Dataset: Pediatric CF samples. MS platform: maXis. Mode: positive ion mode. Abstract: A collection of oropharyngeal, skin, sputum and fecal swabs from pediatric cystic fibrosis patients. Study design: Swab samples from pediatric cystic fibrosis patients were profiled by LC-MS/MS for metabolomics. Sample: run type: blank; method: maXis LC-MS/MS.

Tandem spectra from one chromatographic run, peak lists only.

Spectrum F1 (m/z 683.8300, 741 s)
(175.1292, 1.000),
(233.1723, 0.989),
(447.2922, 0.776),
(505.3324, 0.715),
(563.3749, 0.672),
(117.0857, 0.660),
(621.4197, 0.659),
(679.4600, 0.647),
(186.1213, 0.571),
(215.1423, 0.517)

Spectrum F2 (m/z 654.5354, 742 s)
(337.1021, 1.000),
(338.1055, 0.437),
(654.5412, 0.091),
(339.1104, 0.077),
(651.5449, 0.076),
(309.2782, 0.068),
(652.5524, 0.061),
(343.2267, 0.056),
(317.1652, 0.055),
(369.2331, 0.045)

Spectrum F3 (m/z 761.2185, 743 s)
(175.1293, 1.000),
(233.1703, 0.560),
(117.0854, 0.478),
(679.4571, 0.299),
(737.5079, 0.292),
(157.1185, 0.276),
(445.2263, 0.248),
(184.0709, 0.247),
(115.0731, 0.246),
(99.0779, 0.237)

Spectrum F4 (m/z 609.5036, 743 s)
(609.5013, 1.000),
(337.1070, 0.264),
(299.1557, 0.187),
(355.0671, 0.182),
(267.1590, 0.149),
(283.2726, 0.131),
(311.1959, 0.129),
(607.5187, 0.129),
(226.9493, 0.118),
(183.0977, 0.100)

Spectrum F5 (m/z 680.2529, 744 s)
(365.1333, 1.000),
(337.1006, 0.351),
(366.1366, 0.189),
(447.2910, 0.110),
(338.1058, 0.095),
(505.3344, 0.089),
(117.0859, 0.078),
(563.3754, 0.078),
(175.1312, 0.077),
(389.2486, 0.076)

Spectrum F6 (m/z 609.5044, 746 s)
(609.5009, 1.000),
(283.2575, 0.282),
(337.1024, 0.244),
(607.4880, 0.125),
(327.2276, 0.119),
(607.5253, 0.118),
(226.9501, 0.116),
(299.1551, 0.085),
(191.0864, 0.076),
(607.6430, 0.074)

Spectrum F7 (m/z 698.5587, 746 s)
(698.5593, 1.000),
(695.5802, 0.719),
(696.5839, 0.405),
(253.0671, 0.339),
(307.2593, 0.293),
(208.0677, 0.253),
(385.2296, 0.182),
(284.2555, 0.171),
(631.4507, 0.169),
(387.2505, 0.150)

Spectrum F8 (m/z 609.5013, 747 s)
(609.5045, 1.000),
(607.5172, 0.142),
(226.9466, 0.138),
(283.2615, 0.130),
(299.0632, 0.101),
(158.9617, 0.085),
(338.1041, 0.084),
(184.8864, 0.082),
(365.1371, 0.072),
(337.1040, 0.065)

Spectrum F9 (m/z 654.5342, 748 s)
(337.1024, 1.000),
(338.1059, 0.328),
(654.5328, 0.247),
(339.1099, 0.062),
(652.5543, 0.060),
(651.5480, 0.058),
(317.1740, 0.058),
(343.2178, 0.038),
(345.2446, 0.036),
(165.0885, 0.028)

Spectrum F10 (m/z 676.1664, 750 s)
(365.1329, 1.000),
(337.1029, 0.622),
(366.1357, 0.119),
(663.4552, 0.111),
(607.3904, 0.096),
(175.1297, 0.083),
(233.1712, 0.062),
(226.9472, 0.058),
(505.3299, 0.043),
(621.4161, 0.038)

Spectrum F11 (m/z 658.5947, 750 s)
(309.2743, 1.000),
(655.5378, 0.571),
(317.1693, 0.383),
(318.1780, 0.204),
(343.2227, 0.203),
(345.2355, 0.128),
(361.2263, 0.125),
(372.2532, 0.114),
(329.2069, 0.103),
(311.2850, 0.099)

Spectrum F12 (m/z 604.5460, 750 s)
(255.2285, 1.000),
(365.1377, 0.240),
(366.1350, 0.122),
(261.1058, 0.094),
(256.2335, 0.079),
(284.2532, 0.076),
(265.1275, 0.061),
(289.1784, 0.060),
(337.1040, 0.055),
(298.2736, 0.051)

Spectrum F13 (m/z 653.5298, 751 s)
(337.1019, 1.000),
(653.5328, 0.342),
(338.1043, 0.209),
(651.5517, 0.055),
(339.1109, 0.042),
(257.2372, 0.023),
(343.2216, 0.022),
(277.1767, 0.018),
(367.2246, 0.016),
(195.0993, 0.015)

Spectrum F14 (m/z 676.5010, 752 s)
(365.1324, 1.000),
(337.1010, 0.613),
(663.4512, 0.549),
(607.3879, 0.285),
(366.1354, 0.160),
(551.3251, 0.147),
(338.1035, 0.073),
(281.2467, 0.051),
(117.0873, 0.049),
(664.4525, 0.027)

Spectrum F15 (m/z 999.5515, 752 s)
(337.1016, 1.000),
(338.1071, 0.181),
(685.4374, 0.106),
(686.4348, 0.047),
(557.4252, 0.039),
(513.3927, 0.026),
(339.1154, 0.020),
(687.4387, 0.016),
(293.1385, 0.012),
(514.3990, 0.011)

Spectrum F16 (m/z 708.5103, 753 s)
(365.1330, 1.000),
(663.4501, 0.423),
(551.3311, 0.370),
(366.1356, 0.355),
(607.3928, 0.288),
(495.2661, 0.224),
(608.3898, 0.212),
(552.3304, 0.190),
(687.1287, 0.182),
(664.4512, 0.180)

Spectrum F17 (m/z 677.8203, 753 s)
(663.4509, 1.000),
(365.1323, 0.576),
(607.3901, 0.441),
(664.4536, 0.294),
(337.1031, 0.228),
(608.3948, 0.134),
(551.3252, 0.132),
(366.1374, 0.110),
(117.0876, 0.060),
(175.1282, 0.045)

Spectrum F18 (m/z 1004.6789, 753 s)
(337.1018, 1.000),
(338.1062, 0.670),
(1004.6792, 0.207),
(339.1076, 0.171),
(1002.2037, 0.150),
(1001.7032, 0.119),
(1002.7095, 0.113),
(686.4366, 0.088),
(685.4382, 0.051),
(175.1322, 0.045)

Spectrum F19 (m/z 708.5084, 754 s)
(365.1352, 1.000),
(607.3883, 0.555),
(551.3279, 0.458),
(663.4515, 0.372),
(495.2621, 0.304),
(366.1353, 0.241),
(664.4542, 0.189),
(608.3959, 0.184),
(496.2654, 0.112),
(687.4723, 0.109)

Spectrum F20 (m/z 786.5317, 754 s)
(124.0831, 1.000),
(445.2290, 0.144),
(784.2050, 0.106),
(125.0821, 0.100),
(184.0684, 0.096),
(783.5431, 0.075),
(783.6475, 0.071),
(783.5894, 0.065),
(783.8543, 0.059),
(783.9120, 0.057)

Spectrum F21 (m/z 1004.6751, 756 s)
(337.1010, 1.000),
(338.1068, 0.633),
(1004.6893, 0.195),
(1002.2018, 0.160),
(339.1063, 0.156),
(1001.7053, 0.133),
(686.4384, 0.115),
(1002.7065, 0.095),
(687.4404, 0.060),
(557.4144, 0.039)

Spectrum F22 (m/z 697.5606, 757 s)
(697.5502, 1.000),
(695.5846, 0.478),
(695.5533, 0.330),
(307.2617, 0.246),
(255.2275, 0.145),
(287.1801, 0.121),
(321.2430, 0.116),
(441.2969, 0.116),
(413.2629, 0.110),
(355.0629, 0.102)

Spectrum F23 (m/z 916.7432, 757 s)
(309.2748, 1.000),
(916.7448, 0.275),
(310.2782, 0.256),
(913.6948, 0.129),
(913.7792, 0.127),
(233.1702, 0.106),
(147.1167, 0.084),
(575.5014, 0.069),
(685.4392, 0.068),
(207.1357, 0.061)

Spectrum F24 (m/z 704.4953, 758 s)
(365.1320, 1.000),
(366.1364, 0.169),
(663.4534, 0.164),
(175.1290, 0.066),
(115.0698, 0.065),
(233.1700, 0.063),
(505.3310, 0.054),
(226.9496, 0.053),
(157.1216, 0.044),
(607.3796, 0.044)

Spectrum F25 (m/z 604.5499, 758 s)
(255.2303, 1.000),
(256.2342, 0.250),
(365.1332, 0.171),
(119.0795, 0.081),
(283.2594, 0.078),
(295.2009, 0.073),
(145.1025, 0.055),
(255.3095, 0.053),
(337.1080, 0.049),
(158.9634, 0.047)

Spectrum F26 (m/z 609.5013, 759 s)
(609.5010, 1.000),
(607.5146, 0.170),
(295.2043, 0.087),
(158.9612, 0.081),
(296.2037, 0.070),
(337.1098, 0.068),
(120.0676, 0.041),
(90.9719, 0.039),
(255.2276, 0.037),
(313.2103, 0.034)

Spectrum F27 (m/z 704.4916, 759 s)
(365.1321, 1.000),
(233.1737, 0.134),
(117.0862, 0.121),
(663.4550, 0.109),
(366.1378, 0.104),
(157.1181, 0.092),
(283.2554, 0.085),
(175.1272, 0.080),
(447.2929, 0.078),
(505.3345, 0.072)

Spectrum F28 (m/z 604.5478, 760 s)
(255.2291, 1.000),
(365.1345, 0.309),
(295.1976, 0.165),
(283.2590, 0.162),
(261.1066, 0.125),
(256.2328, 0.099),
(261.1408, 0.054),
(135.1077, 0.052),
(152.9619, 0.048),
(219.2020, 0.048)

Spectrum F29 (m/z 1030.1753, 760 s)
(365.1337, 1.000),
(1026.6965, 0.319),
(1028.6637, 0.294),
(1026.2065, 0.257),
(1027.1949, 0.203),
(366.1324, 0.185),
(1030.1733, 0.176),
(1027.7042, 0.122),
(513.3853, 0.083),
(1028.1990, 0.071)

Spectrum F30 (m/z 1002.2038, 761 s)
(337.1024, 1.000),
(1002.2004, 0.256),
(338.1032, 0.209),
(685.4310, 0.108),
(339.1142, 0.078),
(513.3947, 0.041),
(157.1164, 0.041),
(557.4171, 0.034),
(204.1602, 0.031),
(780.4607, 0.027)

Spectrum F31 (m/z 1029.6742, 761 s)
(365.1334, 1.000),
(1026.6937, 0.721),
(1027.2056, 0.573),
(1026.1969, 0.373),
(1029.6799, 0.362),
(1027.6965, 0.333),
(366.1397, 0.257),
(513.3881, 0.121),
(514.3986, 0.114),
(1025.7217, 0.108)

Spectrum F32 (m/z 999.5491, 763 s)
(337.1017, 1.000),
(338.1088, 0.187),
(513.3940, 0.130),
(557.4169, 0.128),
(558.4258, 0.124),
(514.3923, 0.116),
(685.4424, 0.096),
(686.4459, 0.055),
(149.0926, 0.049),
(293.1335, 0.046)

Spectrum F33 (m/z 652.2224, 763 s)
(337.1022, 1.000),
(338.1061, 0.212),
(255.2277, 0.064),
(256.2344, 0.035),
(339.1054, 0.024)

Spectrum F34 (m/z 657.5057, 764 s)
(317.1712, 1.000),
(657.5034, 0.527),
(655.5303, 0.466),
(654.5316, 0.424),
(307.2645, 0.209),
(318.1724, 0.147),
(338.1018, 0.128),
(361.2368, 0.126),
(337.1036, 0.108),
(653.5417, 0.091)

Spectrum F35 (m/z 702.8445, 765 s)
(365.1302, 1.000),
(175.1289, 0.733),
(233.1693, 0.719),
(117.0867, 0.629),
(447.2943, 0.505),
(621.4131, 0.359),
(563.3809, 0.350),
(679.4582, 0.330),
(157.1195, 0.319),
(407.3008, 0.308)

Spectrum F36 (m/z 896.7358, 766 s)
(283.2569, 1.000),
(896.7437, 0.419),
(893.6592, 0.167),
(893.7015, 0.150),
(175.1474, 0.135),
(583.3989, 0.134),
(563.3737, 0.129),
(133.0817, 0.125),
(583.4617, 0.113),
(839.6217, 0.112)

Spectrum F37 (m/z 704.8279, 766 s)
(365.1347, 1.000),
(366.1368, 0.179),
(447.2902, 0.151),
(117.0869, 0.145),
(233.1700, 0.115),
(175.1285, 0.093),
(115.0705, 0.087),
(621.4134, 0.085),
(563.3709, 0.084),
(679.4714, 0.079)

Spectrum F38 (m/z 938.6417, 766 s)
(935.6656, 1.000),
(936.1726, 0.942),
(938.6356, 0.912),
(936.7430, 0.467),
(936.6725, 0.447),
(935.7479, 0.411),
(513.3868, 0.352),
(221.1547, 0.340),
(514.3962, 0.318),
(511.3918, 0.311)

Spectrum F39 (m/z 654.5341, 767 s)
(337.1031, 1.000),
(338.1045, 0.443),
(654.5328, 0.167),
(651.5556, 0.097),
(652.5609, 0.074),
(317.1705, 0.058),
(339.1086, 0.049),
(209.1179, 0.023),
(309.2708, 0.021),
(93.0716, 0.019)

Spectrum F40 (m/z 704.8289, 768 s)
(365.1349, 1.000),
(233.1734, 0.221),
(117.0870, 0.185),
(621.4204, 0.179),
(175.1286, 0.163),
(563.3755, 0.160),
(366.1389, 0.149),
(505.3322, 0.136),
(157.1214, 0.110),
(267.1754, 0.099)

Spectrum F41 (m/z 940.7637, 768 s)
(283.2627, 1.000),
(940.7653, 0.741),
(284.2642, 0.357),
(513.3967, 0.357),
(557.4208, 0.302),
(938.6332, 0.186),
(938.1284, 0.126),
(177.1084, 0.121),
(163.1444, 0.120),
(937.7172, 0.107)

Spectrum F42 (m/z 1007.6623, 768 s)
(1004.6821, 1.000),
(1005.1830, 0.629),
(1005.6918, 0.375),
(1004.1675, 0.323),
(1007.6530, 0.313),
(513.3989, 0.255),
(1005.7797, 0.146),
(557.4146, 0.144),
(1003.7217, 0.114),
(362.9352, 0.106)

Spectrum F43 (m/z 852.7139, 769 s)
(283.2617, 1.000),
(337.1041, 0.604),
(852.7103, 0.353),
(539.4432, 0.316),
(849.6782, 0.295),
(850.7032, 0.255),
(226.9442, 0.138),
(133.0846, 0.136),
(90.9712, 0.125),
(167.1053, 0.119)

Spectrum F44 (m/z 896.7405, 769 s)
(283.2605, 1.000),
(284.2651, 0.278),
(896.7326, 0.172),
(133.0857, 0.107),
(893.7242, 0.104),
(894.7241, 0.063),
(407.2775, 0.062),
(233.0005, 0.060),
(621.4453, 0.060),
(99.0773, 0.056)

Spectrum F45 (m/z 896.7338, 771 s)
(283.2605, 1.000),
(896.7327, 0.428),
(284.2606, 0.278),
(894.6613, 0.123),
(95.0797, 0.116),
(242.1274, 0.116),
(828.5764, 0.113),
(511.3531, 0.110),
(215.1644, 0.109),
(297.2735, 0.103)

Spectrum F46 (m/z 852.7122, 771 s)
(283.2584, 1.000),
(337.1008, 0.640),
(852.7081, 0.517),
(849.6803, 0.396),
(539.4457, 0.331),
(850.6869, 0.302),
(284.2610, 0.276),
(540.4462, 0.239),
(133.0858, 0.125),
(227.1384, 0.125)

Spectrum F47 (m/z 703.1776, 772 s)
(365.1346, 1.000),
(233.1718, 0.989),
(175.1292, 0.764),
(505.3309, 0.603),
(117.0869, 0.593),
(447.2905, 0.548),
(157.1186, 0.432),
(563.3746, 0.397),
(621.4193, 0.390),
(115.0716, 0.322)

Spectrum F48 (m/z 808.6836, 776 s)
(283.2586, 1.000),
(284.2575, 0.244),
(808.6866, 0.237),
(145.0998, 0.133),
(805.6580, 0.103),
(93.0637, 0.099),
(481.3708, 0.099),
(127.1378, 0.098),
(171.1098, 0.098),
(415.3380, 0.098)

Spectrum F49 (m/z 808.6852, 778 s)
(283.2608, 1.000),
(808.6964, 0.167),
(284.2579, 0.112),
(127.1442, 0.076),
(783.8752, 0.073),
(806.6259, 0.071),
(807.1149, 0.067),
(395.3669, 0.062),
(183.1001, 0.058),
(233.1756, 0.057)

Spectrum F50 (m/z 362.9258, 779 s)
(163.0726, 1.000),
(105.0286, 0.527),
(243.0958, 0.188),
(164.0753, 0.174),
(90.9734, 0.076),
(106.0371, 0.074),
(163.1077, 0.060),
(94.0619, 0.055),
(135.0382, 0.048),
(269.2958, 0.046)

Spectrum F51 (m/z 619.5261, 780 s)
(619.5236, 1.000),
(617.5181, 0.215),
(311.2832, 0.184),
(305.2092, 0.107),
(135.1117, 0.097),
(233.0706, 0.088),
(312.2923, 0.087),
(305.1312, 0.081),
(242.8446, 0.066),
(270.2567, 0.064)

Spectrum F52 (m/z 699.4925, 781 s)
(233.1716, 1.000),
(175.1286, 0.992),
(117.0862, 0.969),
(505.3333, 0.716),
(563.3809, 0.681),
(447.2879, 0.625),
(621.4156, 0.479),
(291.2149, 0.461),
(389.2485, 0.383),
(679.4501, 0.376)

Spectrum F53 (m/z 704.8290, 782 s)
(365.1322, 1.000),
(233.1708, 0.548),
(175.1293, 0.543),
(447.2899, 0.542),
(505.3312, 0.522),
(389.2492, 0.458),
(186.1208, 0.418),
(117.0860, 0.404),
(157.1176, 0.350),
(621.4120, 0.329)

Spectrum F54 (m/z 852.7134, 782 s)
(283.2617, 1.000),
(852.7073, 0.257),
(850.6912, 0.127),
(849.6751, 0.113),
(284.2668, 0.106),
(565.4318, 0.056),
(848.6839, 0.051),
(539.4392, 0.050),
(285.2627, 0.039),
(567.4316, 0.033)

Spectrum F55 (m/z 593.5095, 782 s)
(593.5059, 1.000),
(591.4816, 0.123),
(162.9750, 0.074),
(256.0123, 0.070),
(208.1296, 0.066),
(337.0897, 0.066),
(236.8852, 0.064),
(261.1819, 0.059),
(264.2086, 0.059),
(428.2645, 0.059)

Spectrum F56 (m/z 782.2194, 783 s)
(233.1724, 1.000),
(175.1291, 0.877),
(447.2922, 0.553),
(117.0877, 0.439),
(563.3756, 0.438),
(115.0709, 0.423),
(438.2816, 0.399),
(467.2982, 0.393),
(525.3541, 0.306),
(186.1195, 0.300)

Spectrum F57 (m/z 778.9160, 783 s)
(175.1306, 1.000),
(117.0856, 0.818),
(233.1744, 0.591),
(291.2159, 0.479),
(447.2969, 0.410),
(505.3345, 0.402),
(157.1184, 0.393),
(679.4604, 0.292),
(563.3806, 0.290),
(775.6042, 0.276)

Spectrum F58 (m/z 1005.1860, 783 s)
(1005.1816, 1.000),
(1002.7072, 0.871),
(1002.1959, 0.802),
(1001.6968, 0.588),
(557.4162, 0.335),
(513.3954, 0.225),
(1003.2197, 0.178),
(514.4014, 0.109),
(670.9551, 0.102),
(1002.6345, 0.091)

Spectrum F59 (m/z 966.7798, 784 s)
(309.2756, 1.000),
(966.7800, 0.393),
(963.7095, 0.157),
(310.2836, 0.114),
(515.3961, 0.092),
(335.2906, 0.091),
(307.2274, 0.089),
(623.5040, 0.089),
(964.1432, 0.086),
(283.1699, 0.083)

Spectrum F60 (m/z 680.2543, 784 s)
(365.1343, 1.000),
(337.1027, 0.458),
(366.1370, 0.219),
(338.1050, 0.073),
(367.1441, 0.025),
(339.1082, 0.014)

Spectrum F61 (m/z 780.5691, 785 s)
(233.1723, 1.000),
(175.1294, 0.760),
(117.0867, 0.492),
(157.1223, 0.473),
(621.4234, 0.369),
(447.2993, 0.369),
(737.5056, 0.332),
(505.3300, 0.306),
(291.2137, 0.264),
(302.2060, 0.251)

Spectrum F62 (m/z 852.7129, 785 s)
(283.2601, 1.000),
(852.7148, 0.325),
(284.2645, 0.229),
(849.6780, 0.124),
(850.6903, 0.099),
(565.4246, 0.073),
(133.0795, 0.058),
(337.1035, 0.058),
(149.1292, 0.047),
(159.1118, 0.043)

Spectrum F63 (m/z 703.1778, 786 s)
(175.1299, 1.000),
(117.0873, 0.956),
(365.1331, 0.934),
(233.1719, 0.905),
(186.1198, 0.771),
(447.2921, 0.711),
(215.1429, 0.681),
(389.2498, 0.666),
(679.4614, 0.641),
(505.3324, 0.630)

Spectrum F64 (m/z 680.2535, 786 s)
(365.1340, 1.000),
(337.1027, 0.496),
(366.1382, 0.205),
(338.1039, 0.078),
(367.1388, 0.032),
(243.0950, 0.022),
(339.1050, 0.014)

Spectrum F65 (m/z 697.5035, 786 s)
(233.1736, 1.000),
(117.0879, 0.855),
(175.1312, 0.669),
(425.3123, 0.369),
(291.2143, 0.365),
(505.3367, 0.344),
(407.2947, 0.276),
(157.1168, 0.261),
(447.2903, 0.258),
(337.1034, 0.250)

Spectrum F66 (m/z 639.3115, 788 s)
(325.1987, 1.000),
(337.1011, 0.909),
(326.2044, 0.286),
(338.1100, 0.237),
(301.1783, 0.185),
(200.9475, 0.134),
(121.1056, 0.130),
(309.2775, 0.116),
(329.2114, 0.090),
(353.2373, 0.089)

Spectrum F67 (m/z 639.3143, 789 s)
(325.1956, 1.000),
(337.1017, 0.659),
(301.1753, 0.162),
(326.1987, 0.134),
(216.9209, 0.133),
(338.1095, 0.124),
(149.1287, 0.112),
(309.2771, 0.109),
(226.9535, 0.081),
(327.2011, 0.070)

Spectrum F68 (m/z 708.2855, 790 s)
(365.1331, 1.000),
(706.4790, 0.366),
(706.1470, 0.309),
(366.1342, 0.225),
(447.2892, 0.078),
(389.2510, 0.068),
(380.7444, 0.060),
(505.3333, 0.052),
(367.1390, 0.048),
(409.2630, 0.048)

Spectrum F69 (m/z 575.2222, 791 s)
(337.1015, 1.000),
(365.1324, 0.923),
(261.1079, 0.380),
(366.1428, 0.237),
(338.1122, 0.228),
(184.8859, 0.126),
(262.1086, 0.068),
(261.2455, 0.066),
(311.2649, 0.055),
(252.8756, 0.052)

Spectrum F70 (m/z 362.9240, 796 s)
(105.0291, 1.000),
(163.0709, 0.349),
(90.9697, 0.201),
(106.0344, 0.103),
(164.0784, 0.080),
(214.0888, 0.061),
(361.1770, 0.054),
(90.9556, 0.053),
(320.1682, 0.050),
(209.0003, 0.049)

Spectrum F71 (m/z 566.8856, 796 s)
(226.9468, 1.000),
(158.9577, 0.628),
(337.1003, 0.244),
(90.9713, 0.099),
(89.0614, 0.063),
(365.1310, 0.062),
(253.1105, 0.054),
(117.0882, 0.054),
(253.9163, 0.052),
(368.8690, 0.047)

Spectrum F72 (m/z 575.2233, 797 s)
(337.1024, 1.000),
(365.1327, 0.512),
(261.1077, 0.369),
(338.1067, 0.195),
(366.1385, 0.144),
(262.1198, 0.061),
(367.1346, 0.036),
(306.9133, 0.035),
(243.1422, 0.034),
(371.1696, 0.033)

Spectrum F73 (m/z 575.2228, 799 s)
(337.1014, 1.000),
(365.1344, 0.637),
(261.1063, 0.466),
(338.1068, 0.291),
(366.1364, 0.149),
(262.1100, 0.114),
(365.0973, 0.036),
(259.0909, 0.033),
(481.7378, 0.031),
(395.1284, 0.028)

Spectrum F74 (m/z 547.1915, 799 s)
(337.1029, 1.000),
(338.1051, 0.159),
(233.0741, 0.158),
(339.1136, 0.025),
(89.0490, 0.021),
(445.3196, 0.019),
(383.0993, 0.018),
(261.0979, 0.016),
(544.3419, 0.015),
(204.1207, 0.014)

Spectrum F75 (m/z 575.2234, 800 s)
(337.1027, 1.000),
(365.1338, 0.802),
(261.1058, 0.485),
(338.1078, 0.279),
(366.1396, 0.114),
(262.1106, 0.105),
(339.1083, 0.048),
(365.0964, 0.043),
(259.1139, 0.041),
(233.0757, 0.036)

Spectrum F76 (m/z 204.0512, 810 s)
(105.0284, 1.000),
(197.0118, 0.361),
(84.9541, 0.293),
(178.9980, 0.233),
(160.9858, 0.145),
(202.0121, 0.130),
(199.0417, 0.119),
(184.0029, 0.105),
(97.9874, 0.096),
(77.0336, 0.094)

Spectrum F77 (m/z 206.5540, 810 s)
(105.0286, 1.000),
(197.0074, 0.868),
(160.9894, 0.827),
(202.0131, 0.268),
(98.9815, 0.235),
(89.9380, 0.214),
(141.0151, 0.202),
(197.1320, 0.200),
(134.0083, 0.191),
(84.9580, 0.187)

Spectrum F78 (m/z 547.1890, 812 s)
(337.1024, 1.000),
(338.1068, 0.152),
(233.0743, 0.148),
(399.0704, 0.090),
(149.0570, 0.087),
(339.1101, 0.035),
(337.0442, 0.033),
(336.0486, 0.031),
(216.0051, 0.030),
(127.0338, 0.026)

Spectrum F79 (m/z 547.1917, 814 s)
(337.1030, 1.000),
(233.0748, 0.177),
(338.1038, 0.163),
(399.0737, 0.053),
(417.0735, 0.051),
(149.0545, 0.050),
(215.0196, 0.046),
(339.1134, 0.037),
(265.0099, 0.037),
(266.9162, 0.033)

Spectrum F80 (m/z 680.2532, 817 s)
(365.1336, 1.000),
(337.1029, 0.465),
(366.1394, 0.205),
(338.1052, 0.076),
(367.1413, 0.028),
(243.0934, 0.013),
(339.1022, 0.011),
(337.0627, 0.011),
(535.8035, 0.010)

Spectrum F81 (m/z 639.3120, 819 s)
(325.1959, 1.000),
(337.1036, 0.541),
(338.1070, 0.159),
(337.0674, 0.106),
(534.1818, 0.103),
(327.2141, 0.090),
(326.1943, 0.076),
(295.2054, 0.073),
(511.2172, 0.071),
(377.7931, 0.070)

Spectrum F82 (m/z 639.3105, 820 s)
(325.1984, 1.000),
(337.1019, 0.929),
(326.1981, 0.208),
(149.0530, 0.156),
(637.5480, 0.104),
(338.1092, 0.087),
(446.8540, 0.075),
(153.0219, 0.069),
(570.9589, 0.068),
(491.0201, 0.065)

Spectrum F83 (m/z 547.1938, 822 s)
(337.1016, 1.000),
(338.1049, 0.250),
(233.0757, 0.181),
(399.0786, 0.067),
(149.0590, 0.055),
(389.1007, 0.038),
(417.0799, 0.035),
(202.9558, 0.032),
(445.8254, 0.031),
(299.1404, 0.031)

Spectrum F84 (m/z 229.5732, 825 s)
(105.0279, 1.000),
(149.0556, 0.558),
(215.0188, 0.300),
(156.9032, 0.096),
(180.8967, 0.096),
(149.9854, 0.091),
(216.0182, 0.090),
(91.0492, 0.085),
(120.0771, 0.085),
(113.9606, 0.083)

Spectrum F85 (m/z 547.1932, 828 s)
(337.1016, 1.000),
(338.1045, 0.198),
(233.0724, 0.113),
(234.0802, 0.046),
(149.0568, 0.038),
(133.9685, 0.030),
(339.1092, 0.024),
(350.9360, 0.024),
(215.0420, 0.023),
(116.9531, 0.022)

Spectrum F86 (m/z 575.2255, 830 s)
(337.1012, 1.000),
(365.1329, 0.671),
(261.1079, 0.434),
(366.1353, 0.279),
(338.1037, 0.085),
(399.0517, 0.083),
(367.1361, 0.081),
(517.3357, 0.069),
(253.0103, 0.054),
(105.0262, 0.049)

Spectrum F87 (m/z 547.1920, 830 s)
(337.1013, 1.000),
(338.1031, 0.180),
(233.0748, 0.121),
(509.1253, 0.024),
(339.1077, 0.020),
(417.0792, 0.020),
(304.8351, 0.019),
(386.2973, 0.018),
(484.8516, 0.018),
(234.1139, 0.017)

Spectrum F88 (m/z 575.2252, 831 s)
(337.1025, 1.000),
(365.1319, 0.770),
(261.1084, 0.336),
(366.1388, 0.139),
(338.1080, 0.114),
(262.1023, 0.049),
(259.0915, 0.035),
(233.0849, 0.034),
(102.9690, 0.033),
(142.9303, 0.028)

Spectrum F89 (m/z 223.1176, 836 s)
(105.0289, 1.000),
(199.0412, 0.504),
(131.9687, 0.223),
(212.9819, 0.168),
(132.9590, 0.159),
(95.0422, 0.144),
(197.0104, 0.141),
(150.9759, 0.136),
(93.0639, 0.123),
(215.0226, 0.115)
